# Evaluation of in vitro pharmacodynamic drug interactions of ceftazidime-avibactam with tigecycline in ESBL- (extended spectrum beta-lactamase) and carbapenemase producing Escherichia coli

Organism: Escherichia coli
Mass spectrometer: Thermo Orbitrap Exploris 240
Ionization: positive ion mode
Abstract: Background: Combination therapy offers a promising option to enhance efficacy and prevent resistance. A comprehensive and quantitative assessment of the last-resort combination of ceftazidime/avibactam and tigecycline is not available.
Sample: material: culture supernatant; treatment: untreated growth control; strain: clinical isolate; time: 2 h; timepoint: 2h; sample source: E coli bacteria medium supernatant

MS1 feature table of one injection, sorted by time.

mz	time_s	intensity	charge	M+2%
76.076	357	3.5e6	-	-
302.149	357	1.5e6	1	-
617.385	357	9.2e5	1	-
273.155	357	9.0e5	-	-
136.076	357	9.0e5	-	-
217.097	357	7.6e5	-	-
559.344	357	7.5e5	-	-
312.132	357	6.9e5	-	-
131.118	358	3.5e6	1	-
274.176	358	3.4e6	1	-
397.244	358	2.8e6	1	-
144.102	358	2.1e6	-	-
157.097	358	1.4e6	-	-
630.316	358	1.3e6	1	-
370.173	358	8.3e5	-	-
357.213	359	4.6e6	1	-
150.052	359	8.9e5	-	-
247.098	359	6.1e5	-	-
472.284	360	1.6e6	-	-
247.122	360	8.9e5	-	-
344.145	360	8.8e5	-	-
350.158	360	7.6e5	-	-
578.321	361	3.1e6	1	-
543.313	361	1.7e6	1	-
248.107	361	1.7e6	-	-
248.110	361	1.7e6	-	-
150.053	361	1.5e6	-	-
643.347	361	1.1e6	1	-
681.384	361	1.0e6	-	-
603.316	361	9.8e5	-	-
706.379	361	6.8e5	1	-
395.169	361	6.2e5	-	-
376.153	362	7.6e5	-	-
61.778	362	7.3e5	-	-
461.242	362	6.8e5	-	-
493.214	362	5.9e5	-	-
201.123	363	7.5e6	1	-
173.128	363	7.0e6	1	-
471.292	363	2.3e6	1	-
358.161	363	1.7e6	1	-
